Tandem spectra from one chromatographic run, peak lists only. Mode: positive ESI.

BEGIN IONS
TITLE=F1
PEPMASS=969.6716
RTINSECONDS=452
965.7151 15
966.7303 8
969.6707 999
END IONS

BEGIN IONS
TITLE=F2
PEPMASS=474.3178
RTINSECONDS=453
89.0587 51
133.0846 32
177.1122 37
199.1244 23
221.1388 20
309.2784 39
351.1995 26
471.3134 40
471.8069 40
474.3159 999
END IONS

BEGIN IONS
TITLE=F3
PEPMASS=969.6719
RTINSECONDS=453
965.7186 23
966.7206 14
967.6696 6
967.7274 6
969.6711 999
END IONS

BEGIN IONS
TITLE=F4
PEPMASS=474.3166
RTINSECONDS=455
144.0786 32
177.1121 46
221.1438 27
309.2782 28
351.2001 37
459.3986 26
463.3274 38
471.2942 38
471.3398 26
474.3160 999
END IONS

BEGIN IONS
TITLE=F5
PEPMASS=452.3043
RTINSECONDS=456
85.0994 27
110.1210 17
133.0859 29
160.0483 18
229.1925 18
325.1528 16
329.1861 20
374.1924 27
449.2072 15
452.3022 999
END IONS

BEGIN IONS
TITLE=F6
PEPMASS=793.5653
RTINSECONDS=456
789.6104 9
793.5652 999
END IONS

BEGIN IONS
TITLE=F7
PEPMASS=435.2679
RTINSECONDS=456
85.1000 147
138.0310 120
147.0407 125
160.0414 179
180.1384 288
182.0595 153
226.0849 136
282.2827 349
323.1422 171
435.2693 999
END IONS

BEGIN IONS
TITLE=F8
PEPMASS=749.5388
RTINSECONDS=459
745.5906 6
749.5390 999
END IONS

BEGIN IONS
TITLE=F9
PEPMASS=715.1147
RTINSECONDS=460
133.0852 29
177.1112 28
182.0557 28
210.1153 38
254.1452 29
377.2133 32
402.7979 34
713.1273 190
713.4625 260
715.1146 999
END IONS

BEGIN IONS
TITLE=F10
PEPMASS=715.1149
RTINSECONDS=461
144.0833 33
283.2656 36
353.1982 32
696.4164 39
711.4583 40
712.7684 43
713.1226 270
713.4645 215
713.5163 81
715.1147 999
END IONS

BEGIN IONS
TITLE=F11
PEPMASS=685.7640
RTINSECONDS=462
89.0574 69
133.0846 46
188.1031 44
221.1379 43
649.3996 93
678.0967 40
683.5353 39
683.7756 183
684.1159 217
685.7630 999
END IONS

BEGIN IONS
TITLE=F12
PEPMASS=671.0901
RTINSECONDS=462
89.0586 54
133.0851 96
166.0908 42
177.1124 37
188.1024 53
333.1884 38
668.7381 29
669.1008 187
669.4368 264
671.0879 999
END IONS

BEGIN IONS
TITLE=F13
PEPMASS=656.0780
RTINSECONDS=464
89.0584 42
133.0842 28
144.0802 23
177.1118 22
249.0430 28
377.2191 22
648.7549 27
654.0718 37
654.4240 106
656.0773 999
END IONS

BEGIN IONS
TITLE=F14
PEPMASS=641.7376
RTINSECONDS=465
89.0583 63
133.0849 50
166.0896 32
177.1132 31
221.1379 31
634.4121 51
639.3984 34
639.7487 129
640.0864 120
641.7366 999
END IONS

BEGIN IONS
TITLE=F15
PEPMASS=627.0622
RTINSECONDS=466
89.0574 56
133.0850 39
144.0750 32
177.1104 35
210.1160 37
619.7360 50
624.0328 58
625.0721 139
625.4047 89
627.0613 999
END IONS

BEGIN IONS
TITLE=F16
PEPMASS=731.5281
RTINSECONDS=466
133.0880 6
728.5735 7
731.5285 999
END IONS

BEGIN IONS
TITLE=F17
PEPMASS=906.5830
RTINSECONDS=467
89.0578 24
133.0851 31
160.0463 12
177.1126 20
204.0751 7
873.5715 8
903.5798 14
904.1037 112
904.6020 133
906.5818 999
END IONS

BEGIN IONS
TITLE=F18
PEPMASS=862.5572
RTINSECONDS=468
89.0591 14
133.0870 22
144.0774 6
177.1112 20
851.5599 8
852.0637 8
859.5367 6
860.0773 104
860.5789 107
862.5561 999
END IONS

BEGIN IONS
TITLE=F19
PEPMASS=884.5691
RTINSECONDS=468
89.0596 21
177.1124 12
221.1396 14
851.5594 11
873.5735 12
880.6068 170
881.6086 91
882.0923 89
882.5936 114
884.5680 999
END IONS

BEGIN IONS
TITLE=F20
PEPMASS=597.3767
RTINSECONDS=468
89.0597 50
133.0843 40
166.0887 43
177.1112 50
188.1050 39
210.1138 37
577.4717 43
595.3661 50
595.7168 68
597.3760 999
END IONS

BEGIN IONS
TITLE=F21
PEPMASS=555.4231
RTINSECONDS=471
89.0587 23
553.3500 392
553.6835 329
555.4232 999
END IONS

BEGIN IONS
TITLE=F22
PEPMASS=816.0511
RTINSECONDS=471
89.0584 217
133.0851 215
177.1101 161
221.1358 155
311.2948 688
312.2975 168
785.5256 128
812.4896 112
813.5844 210
816.0516 999
END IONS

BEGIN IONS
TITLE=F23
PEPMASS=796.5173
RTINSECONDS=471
89.0593 19
133.0862 20
177.1122 12
221.1384 12
786.0265 14
792.5540 165
793.5572 77
794.0389 139
794.5416 142
796.5159 999
END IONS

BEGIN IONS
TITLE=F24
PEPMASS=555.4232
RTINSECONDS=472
89.0589 17
396.3572 16
553.3486 272
553.6837 198
555.4240 999
END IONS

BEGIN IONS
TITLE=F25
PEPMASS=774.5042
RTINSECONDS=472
89.0589 19
133.0850 24
177.1112 22
221.1400 10
243.1507 9
763.5104 14
764.0122 14
772.0239 151
772.5267 167
774.5037 999
END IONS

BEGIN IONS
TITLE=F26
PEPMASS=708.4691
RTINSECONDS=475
89.0587 46
133.0849 45
177.1122 41
199.1253 20
221.1391 26
704.5005 87
705.5039 104
705.9844 97
706.4917 95
708.4640 999
END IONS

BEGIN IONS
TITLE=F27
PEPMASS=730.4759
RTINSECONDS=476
89.0581 16
133.0846 25
177.1116 15
697.4705 15
697.9755 23
719.4845 13
719.9891 19
727.9990 107
728.4990 82
730.4768 999
END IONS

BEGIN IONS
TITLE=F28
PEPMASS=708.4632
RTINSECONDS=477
89.0584 19
133.0848 22
177.1130 13
675.4611 15
675.9594 15
697.4703 16
704.4957 15
705.9863 121
706.4889 84
708.4627 999
END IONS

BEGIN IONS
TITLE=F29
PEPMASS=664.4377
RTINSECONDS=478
89.0582 17
133.0852 22
177.1116 19
221.1381 15
232.1292 9
653.4454 30
653.9481 17
661.9587 120
662.4618 85
664.4372 999
END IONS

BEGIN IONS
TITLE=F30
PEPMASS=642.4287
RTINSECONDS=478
89.0583 38
133.0856 47
177.1117 42
199.1236 18
221.1376 30
631.4313 20
631.9333 16
639.9476 80
640.4468 79
642.4238 999
END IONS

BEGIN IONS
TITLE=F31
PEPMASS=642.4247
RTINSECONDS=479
89.0586 25
133.0849 29
177.1116 23
199.1254 11
221.1378 18
631.4351 29
631.9364 20
639.9451 88
640.4486 79
642.4244 999
END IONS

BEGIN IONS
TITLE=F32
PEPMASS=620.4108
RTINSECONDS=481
89.0585 15
133.0857 20
177.1127 15
232.1302 10
540.0037 19
609.4196 28
609.9209 21
617.9329 73
618.4353 65
620.4108 999
END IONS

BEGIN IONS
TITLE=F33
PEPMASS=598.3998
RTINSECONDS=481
89.0585 32
133.0860 39
177.1112 28
199.1246 15
221.1375 19
587.4075 19
587.9085 17
595.9192 50
596.4225 39
598.3979 999
END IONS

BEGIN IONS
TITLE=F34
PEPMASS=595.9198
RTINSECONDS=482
89.0588 251
133.0851 358
177.1125 192
232.1300 116
461.2658 179
461.7689 138
587.4061 484
587.9075 360
588.4114 135
595.9202 999
END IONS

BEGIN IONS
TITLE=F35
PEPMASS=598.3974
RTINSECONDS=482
89.0590 20
133.0846 21
166.0890 9
177.1123 14
232.1288 9
587.4043 17
587.9097 16
595.9215 45
596.4210 34
598.3983 999
END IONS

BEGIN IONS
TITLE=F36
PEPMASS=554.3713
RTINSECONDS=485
89.0588 25
133.0848 27
166.0904 13
177.1118 12
417.2419 16
543.3812 26
543.8813 17
551.6363 19
551.8851 18
554.3714 999
END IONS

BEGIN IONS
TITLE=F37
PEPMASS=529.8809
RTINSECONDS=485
89.0586 903
133.0861 783
166.0905 528
177.1112 444
210.1156 462
232.1300 411
395.2275 570
521.3672 999
521.8685 728
529.8810 690
END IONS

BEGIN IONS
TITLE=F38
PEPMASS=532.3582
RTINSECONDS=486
89.0587 21
133.0850 28
177.1122 14
188.1023 17
395.2257 16
395.7254 11
521.3661 25
521.8678 17
530.3790 11
532.3586 999
END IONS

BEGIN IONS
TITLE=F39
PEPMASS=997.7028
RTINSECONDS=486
89.0592 6
133.0845 7
993.7542 21
994.7601 6
997.7020 999
END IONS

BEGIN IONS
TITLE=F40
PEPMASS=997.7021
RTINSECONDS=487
993.6685 9
993.7449 20
994.6789 5
994.7474 6
997.7021 999
END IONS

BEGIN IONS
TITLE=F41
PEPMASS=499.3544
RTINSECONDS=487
89.0584 862
133.0855 999
144.0778 800
166.0890 497
177.1105 497
188.1009 539
232.1296 404
310.3130 484
373.2179 393
373.7141 493
END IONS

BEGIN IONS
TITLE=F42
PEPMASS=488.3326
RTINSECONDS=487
89.0585 24
124.0791 8
133.0850 28
155.0977 15
166.0896 7
177.1124 16
351.2003 11
351.7015 9
477.3465 10
488.3320 999
END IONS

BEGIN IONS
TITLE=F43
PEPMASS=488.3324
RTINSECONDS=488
89.0607 12
133.0850 27
177.1128 12
188.1018 11
221.1380 13
351.2053 11
477.3395 9
477.8455 8
485.3254 10
488.3327 999
END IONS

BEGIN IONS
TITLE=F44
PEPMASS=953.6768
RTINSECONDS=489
949.6500 6
949.7271 24
950.6445 6
950.7327 10
951.6589 8
951.7310 7
953.6765 999
END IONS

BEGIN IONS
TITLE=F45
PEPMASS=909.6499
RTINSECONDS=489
905.6989 19
906.7018 11
909.6501 999
END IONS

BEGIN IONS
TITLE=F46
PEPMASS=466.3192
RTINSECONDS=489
89.0580 37
133.0880 17
155.1040 14
177.1107 10
221.1407 9
310.3107 14
329.1850 11
340.7129 9
463.4308 16
466.3186 999
END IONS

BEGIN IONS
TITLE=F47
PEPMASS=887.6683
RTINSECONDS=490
89.0575 252
117.0892 211
133.0848 353
177.1114 186
309.1953 125
341.3339 119
385.3601 113
883.6084 114
884.5964 161
887.6685 999
END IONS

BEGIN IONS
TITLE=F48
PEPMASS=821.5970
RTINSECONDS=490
819.5810 7
821.5966 999
END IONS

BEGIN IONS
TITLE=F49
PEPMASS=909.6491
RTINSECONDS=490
821.6053 9
822.5897 6
905.6388 12
905.6923 24
906.6075 12
906.6995 13
907.6262 12
907.6998 10
909.6501 999
END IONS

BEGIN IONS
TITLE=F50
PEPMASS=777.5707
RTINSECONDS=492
773.6205 8
777.5701 999
END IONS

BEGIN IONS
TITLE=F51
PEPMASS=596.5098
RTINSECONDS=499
89.0576 136
133.0834 126
177.1099 127
282.2807 241
327.2024 156
343.3323 126
579.4846 999
579.5388 110
580.4882 469
596.5123 989
END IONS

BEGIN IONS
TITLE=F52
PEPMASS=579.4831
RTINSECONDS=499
89.0581 437
133.0868 284
177.1134 247
281.2940 267
327.2009 350
341.3484 199
576.3746 181
576.5527 257
577.4135 260
579.4846 999
END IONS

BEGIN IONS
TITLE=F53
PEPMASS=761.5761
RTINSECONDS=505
115.0729 49
121.0624 42
184.0782 37
311.2984 55
757.4959 59
758.0322 63
758.5058 42
759.4876 78
759.5518 159
761.5715 999
END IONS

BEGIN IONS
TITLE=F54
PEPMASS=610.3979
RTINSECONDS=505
117.0896 272
188.1020 234
226.9216 227
297.2583 370
358.2242 227
423.3640 383
607.3980 298
607.4580 227
607.6064 279
610.4067 999
END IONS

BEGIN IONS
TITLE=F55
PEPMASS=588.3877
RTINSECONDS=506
173.1508 77
175.1357 94
230.1281 66
393.9700 73
411.3573 83
505.7388 65
558.0101 153
585.4029 75
586.0618 90
588.3861 999
END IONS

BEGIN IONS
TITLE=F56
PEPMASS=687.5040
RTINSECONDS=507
81.0282 55
144.0715 47
208.1335 46
371.2406 58
407.2430 47
417.2429 46
546.4327 51
684.5544 51
685.4866 724
687.4970 999
END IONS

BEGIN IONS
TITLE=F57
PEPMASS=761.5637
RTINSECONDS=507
175.1462 221
312.9991 176
336.8213 158
412.7653 153
419.3506 180
757.5076 234
758.0192 225
758.5196 428
758.5920 207
759.5566 999
END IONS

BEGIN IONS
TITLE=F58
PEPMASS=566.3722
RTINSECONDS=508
83.0117 71
97.1006 88
130.0952 73
316.1862 78
377.2029 69
408.0207 88
441.3159 104
563.2973 84
563.3931 123
566.3729 999
END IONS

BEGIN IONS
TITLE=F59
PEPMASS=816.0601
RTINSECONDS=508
87.0440 109
108.0861 58
117.0902 54
137.1042 58
678.4506 43
813.0819 90
813.5683 148
814.0764 55
814.5537 217
816.0591 999
END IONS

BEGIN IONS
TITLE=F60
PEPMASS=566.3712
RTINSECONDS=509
117.0877 85
165.0576 65
228.1822 52
287.1351 53
310.3174 88
311.3069 74
563.4592 66
564.4159 76
564.6513 90
566.3685 999
END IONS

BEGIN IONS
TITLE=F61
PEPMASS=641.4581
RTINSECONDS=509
244.1652 67
313.2785 54
339.3241 103
578.5666 68
626.3636 56
637.4034 64
639.4214 85
639.4875 146
639.6422 63
641.4609 999
END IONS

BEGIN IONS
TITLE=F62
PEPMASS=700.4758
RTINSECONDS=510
117.0895 369
153.0500 250
489.3089 274
530.3449 226
696.4980 285
697.4604 416
697.5696 565
697.9822 523
698.4927 380
700.4697 999
END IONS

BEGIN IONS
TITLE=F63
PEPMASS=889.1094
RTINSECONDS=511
165.0917 124
661.3828 134
801.5867 131
885.6066 222
885.6828 173
886.1382 127
886.6279 121
887.5143 144
887.6012 353
889.1124 999
END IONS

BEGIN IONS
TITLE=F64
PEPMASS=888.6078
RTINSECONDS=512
233.1805 84
531.3470 80
583.8923 90
749.5459 92
884.6414 146
885.6067 114
885.7351 76
886.1314 275
886.6334 243
888.6075 999
END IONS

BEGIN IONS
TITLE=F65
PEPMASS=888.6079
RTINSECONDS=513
175.1317 184
215.1392 136
303.2118 110
331.2336 101
884.6154 145
885.6267 154
886.1219 160
886.6478 133
886.9865 119
888.6133 999
END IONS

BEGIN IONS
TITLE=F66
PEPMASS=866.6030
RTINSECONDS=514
108.0878 78
157.1297 111
224.1666 78
233.1799 130
273.1869 148
863.5839 239
863.6522 395
864.6196 256
865.0667 141
866.5916 999
END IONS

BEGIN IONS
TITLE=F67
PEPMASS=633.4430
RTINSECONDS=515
233.1731 128
329.2257 247
409.2038 221
521.3231 195
630.4111 157
630.4644 168
631.3940 154
631.4232 168
631.4577 221
633.4437 999
END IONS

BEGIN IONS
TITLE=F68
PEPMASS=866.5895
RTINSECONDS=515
485.3353 52
665.4355 75
862.5583 55
863.5684 56
863.6377 160
863.6896 65
864.1030 71
864.5743 53
864.6257 138
866.5933 999
END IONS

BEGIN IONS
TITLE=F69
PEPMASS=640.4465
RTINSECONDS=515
117.0923 157
175.1329 170
225.1310 87
265.1676 87
291.2137 129
331.1902 87
637.4688 184
637.5278 147
638.5731 117
640.4435 999
END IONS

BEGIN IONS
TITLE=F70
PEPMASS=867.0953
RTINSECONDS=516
87.0444 67
137.1059 47
389.2443 57
505.3336 74
563.4083 94
863.6360 124
864.6110 78
864.6723 55
865.5847 179
867.0966 999
END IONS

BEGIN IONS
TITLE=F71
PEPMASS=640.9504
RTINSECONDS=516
157.1196 149
219.1356 173
280.2754 169
302.2111 165
366.2252 223
441.3035 169
637.4603 235
637.9186 149
638.4452 173
640.9449 999
END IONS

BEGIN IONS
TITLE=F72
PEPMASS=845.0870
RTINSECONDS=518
117.0903 107
175.1315 55
365.1981 45
652.2392 57
841.5132 50
841.6021 107
842.1130 105
842.5954 102
843.5775 255
845.0821 999
END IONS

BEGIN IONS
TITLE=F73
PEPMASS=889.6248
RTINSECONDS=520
227.1964 18
251.1006 15
385.7895 22
575.4153 18
689.4344 18
885.5970 31
885.6585 29
886.6470 23
887.6306 30
889.6242 999
END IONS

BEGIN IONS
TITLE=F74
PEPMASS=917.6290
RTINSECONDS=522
309.2756 158
328.1013 139
607.4106 136
789.9810 162
879.0668 123
910.3668 126
913.1254 133
914.6337 129
915.6328 262
917.6221 999
END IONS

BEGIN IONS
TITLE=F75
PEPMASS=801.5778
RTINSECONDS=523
117.0890 35
194.0874 27
227.1957 42
797.5239 32
797.5848 29
797.6125 35
798.5527 62
799.5471 81
799.8705 29
801.5726 999
END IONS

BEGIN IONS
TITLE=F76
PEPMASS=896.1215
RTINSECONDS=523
137.1060 182
175.1321 138
176.1305 163
184.0817 135
209.0793 126
291.2151 223
427.7663 132
893.6657 450
894.6065 201
896.1171 999
END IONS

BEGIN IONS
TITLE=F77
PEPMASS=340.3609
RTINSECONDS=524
97.1017 56
114.0885 66
115.0803 61
116.1048 66
205.0238 56
230.0541 61
240.3035 66
295.2299 54
338.3358 64
340.3584 999
END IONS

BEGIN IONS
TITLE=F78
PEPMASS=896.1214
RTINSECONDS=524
302.2461 106
488.9810 98
679.4514 109
727.6026 95
794.9974 95
853.5841 132
891.6233 112
893.6193 137
893.6629 154
896.1177 999
END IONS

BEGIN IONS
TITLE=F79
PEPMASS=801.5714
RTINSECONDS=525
123.0426 20
166.0761 19
174.1318 29
631.4587 19
635.4676 31
637.4910 24
797.6172 49
799.3448 20
799.5144 39
801.5722 999
END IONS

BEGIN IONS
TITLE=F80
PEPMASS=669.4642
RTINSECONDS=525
166.1241 812
171.1129 703
311.2024 765
377.2241 703
666.4774 765
666.6244 671
667.3154 999
667.4615 968
667.5298 983
667.7678 968
END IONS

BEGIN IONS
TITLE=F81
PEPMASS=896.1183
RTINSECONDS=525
108.0862 85
159.1362 71
184.0704 115
291.2142 124
299.0759 85
637.0734 131
793.5511 71
892.5688 70
893.6580 81
896.1151 999
END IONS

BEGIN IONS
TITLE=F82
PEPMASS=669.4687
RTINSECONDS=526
117.0818 82
133.0857 75
215.1442 64
221.1477 75
266.2188 62
305.1606 61
440.2886 61
653.7775 61
667.5104 174
669.4661 999
END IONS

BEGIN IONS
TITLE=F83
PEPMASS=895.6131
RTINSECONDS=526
175.1328 80
268.9967 74
390.3215 68
551.3423 70
723.4992 74
835.5897 68
891.6123 154
892.6440 125
893.1475 70
895.6160 999
END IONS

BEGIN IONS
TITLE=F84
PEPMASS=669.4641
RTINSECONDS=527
99.0828 129
115.0766 162
137.0596 107
291.1981 107
419.2360 147
490.3416 107
656.5591 110
666.4785 135
667.4818 233
669.4636 999
END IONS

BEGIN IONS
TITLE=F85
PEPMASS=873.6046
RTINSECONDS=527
115.0748 156
173.1116 75
197.1456 97
255.1885 75
534.4148 63
869.6247 78
870.6138 117
871.5832 163
871.6754 64
873.6024 999
END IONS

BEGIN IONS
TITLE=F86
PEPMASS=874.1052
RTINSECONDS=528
157.1204 59
175.1354 65
233.1772 99
870.6630 56
871.1119 88
871.5546 69
871.6282 128
872.1473 69
872.5930 137
874.1082 999
END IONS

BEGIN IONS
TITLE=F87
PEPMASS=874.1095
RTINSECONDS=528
117.0884 100
233.1733 56
271.2141 49
870.5718 58
871.1205 206
871.5569 76
871.6096 112
872.1301 59
872.5978 218
874.1071 999
END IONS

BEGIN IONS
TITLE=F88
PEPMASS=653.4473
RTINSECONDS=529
87.0448 507
159.1322 297
223.1420 289
293.1939 515
310.3084 312
499.5364 297
554.3754 289
615.3779 281
651.4504 422
653.4408 999
END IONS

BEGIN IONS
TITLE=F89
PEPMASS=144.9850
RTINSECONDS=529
121.9654 999
123.9615 43
131.9619 482
144.9815 331
END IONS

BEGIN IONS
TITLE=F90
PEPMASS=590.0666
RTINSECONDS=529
117.0922 89
185.1312 97
531.2532 133
559.0170 141
586.4813 120
587.3023 99
587.5478 999
587.8704 94
588.4879 117
588.5498 637
END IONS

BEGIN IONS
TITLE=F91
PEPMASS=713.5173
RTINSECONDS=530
101.0781 68
117.0934 70
141.1726 70
143.0787 71
244.1683 60
696.3862 66
710.4832 60
711.4446 61
711.5344 93
713.5146 999
END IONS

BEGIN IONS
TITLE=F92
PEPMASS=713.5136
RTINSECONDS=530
81.0280 67
108.0863 131
161.0756 58
175.1405 81
524.3582 58
695.4584 59
710.4873 56
711.5368 122
711.5797 108
713.5147 999
END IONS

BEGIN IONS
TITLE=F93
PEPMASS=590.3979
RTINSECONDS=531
248.1670 74
254.1678 97
310.3113 115
552.4160 76
586.2525 78
587.5486 999
588.3654 76
588.4113 154
588.5545 677
590.4022 363
END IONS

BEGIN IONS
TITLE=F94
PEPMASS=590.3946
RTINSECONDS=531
80.9463 51
81.0305 73
196.1800 63
227.2141 73
419.1270 56
587.4098 71
587.4963 60
587.5500 999
587.6287 60
588.5546 387
END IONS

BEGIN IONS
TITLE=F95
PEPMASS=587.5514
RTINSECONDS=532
176.7967 51
209.0811 68
321.1518 52
411.3634 127
414.3763 65
420.1285 54
531.2598 52
585.4701 221
586.0386 87
587.5505 999
END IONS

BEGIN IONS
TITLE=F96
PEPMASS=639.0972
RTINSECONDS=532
109.1077 265
117.0902 550
148.1083 333
151.1459 258
190.1307 251
282.2786 238
361.1720 238
580.3766 319
637.4941 449
639.0931 999
END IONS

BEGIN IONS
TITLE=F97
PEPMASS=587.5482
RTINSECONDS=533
279.1353 36
360.2587 40
397.3734 43
416.9540 36
479.3012 51
584.5090 38
585.4634 207
585.9865 55
586.0455 128
587.5500 999
END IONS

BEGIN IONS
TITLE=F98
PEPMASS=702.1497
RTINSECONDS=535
143.0508 275
175.1299 220
217.1469 161
233.1840 174
253.1961 190
408.2643 165
698.4836 999
698.9896 656
699.4874 572
699.9946 203
END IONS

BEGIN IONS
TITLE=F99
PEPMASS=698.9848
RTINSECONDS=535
101.0959 247
187.1242 179
239.1263 157
248.1797 230
695.4760 196
696.0047 179
696.2483 162
696.4716 162
696.5275 217
698.9941 999
END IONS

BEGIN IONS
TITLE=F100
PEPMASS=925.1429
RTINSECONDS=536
175.1435 118
291.2105 157
321.9260 133
921.6067 172
921.6811 202
922.0104 999
923.0169 187
923.1762 145
923.5935 157
925.1394 918
END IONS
